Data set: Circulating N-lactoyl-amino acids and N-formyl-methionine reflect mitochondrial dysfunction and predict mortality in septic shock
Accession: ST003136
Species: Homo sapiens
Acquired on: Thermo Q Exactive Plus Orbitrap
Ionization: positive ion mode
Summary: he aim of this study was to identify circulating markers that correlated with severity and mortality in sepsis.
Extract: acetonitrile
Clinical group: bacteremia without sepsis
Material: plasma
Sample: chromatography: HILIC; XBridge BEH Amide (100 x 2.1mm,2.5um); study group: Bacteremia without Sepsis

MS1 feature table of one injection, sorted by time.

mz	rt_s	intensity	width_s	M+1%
317.056	407	3.8e5	252	-
351.013	407	2.3e5	17	-
975.154	407	2.0e5	12	-
315.055	408	5.3e5	12	-
83.060	408	3.1e5	49	-
315.110	408	2.9e5	11	-
104.992	408	2.2e5	65	-
337.124	408	1.3e5	5	-
276.119	408	1.3e5	12	-
315.121	408	1.2e5	9	-
937.206	408	1.1e5	7	-
372.101	408	1.0e5	6	-
104.107	408	9.1e4	33	-
756.282	408	6.8e4	5	-
122.081	410	5.7e5	7	-
315.138	410	1.8e5	9	-
315.016	410	1.7e5	9	-
732.730	410	1.5e5	5	-
316.103	410	1.4e5	9	-
266.106	410	9.5e4	19	-
450.993	410	9.2e4	4	-
317.065	410	8.9e4	14	-
146.118	410	6.4e4	7	-
336.140	410	4.3e4	7	-
337.143	411	2.7e5	19	-
315.268	411	2.6e5	11	-
450.212	411	1.8e5	9	-
429.023	411	1.7e5	19	-
407.214	411	1.6e5	8	-
315.039	411	1.6e5	5	-
315.115	411	1.5e5	12	-
731.730	411	1.4e5	7	67
997.138	411	1.0e5	7	-
315.126	411	8.3e4	5	-
705.047	411	8.1e4	14	-
315.161	411	7.9e4	12	-
638.100	411	7.3e4	12	-
721.103	411	7.2e4	7	-
403.084	411	6.9e4	5	-
312.156	411	6.7e4	15	-
279.102	411	5.7e4	14	-
249.108	412	6.8e5	21	14
473.149	412	5.7e5	6	-
191.103	412	5.4e5	37	8
451.167	412	4.9e5	4	-
80.050	412	3.8e5	83	-
451.203	412	3.6e5	7	23
157.061	412	2.1e5	63	-
629.153	412	1.9e5	13	26
323.181	412	1.9e5	6	-
667.100	412	1.9e5	17	29
162.076	412	1.6e5	510	-
127.050	412	1.4e5	6	-
188.075	412	1.4e5	6	-
158.092	412	1.2e5	9	-
256.300	412	1.1e5	166	-
375.188	412	1.1e5	5	-
88.039	412	1.0e5	27	-
276.196	412	8.9e4	80	-
145.097	412	8.6e4	9	-
689.082	412	8.3e4	18	-
677.051	412	6.6e4	12	-
226.107	412	6.6e4	8	-
194.103	412	5.9e4	71	-
132.077	412	5.9e4	26	-
698.029	412	5.7e4	18	-
178.036	412	5.5e4	19	-
981.172	412	4.8e4	11	-
278.106	412	4.6e4	19	-
315.095	414	9.1e5	18	-
170.092	414	8.6e5	50	-
122.081	414	7.4e5	5	-
337.062	414	6.9e5	37	12
282.058	414	5.8e5	8	8
375.008	414	4.5e5	20	-
129.102	414	4.0e5	4	-
124.087	414	2.3e5	64	-
85.040	414	1.7e5	487	-
315.045	414	1.6e5	9	-
351.213	414	1.3e5	5	-
315.148	414	1.2e5	12	-
188.176	414	1.0e5	56	-
364.142	414	7.8e4	18	-
241.571	414	5.7e4	16	-
287.172	414	5.2e4	7	-
178.090	414	4.7e4	19	-
175.108	414	4.3e4	22	-
394.146	415	2.4e5	5	-
419.177	415	2.2e5	14	21
416.127	415	1.4e5	6	-
408.180	415	9.3e4	17	-
70.065	415	6.3e4	13	-
733.229	415	5.3e4	14	-
310.132	415	4.7e4	28	-
342.188	416	4.3e5	7	-
81.045	416	8.2e4	85	-
437.187	416	6.0e4	6	-
137.071	416	4.9e4	68	-
129.102	417	8.0e5	6	8
350.229	417	3.4e5	7	18
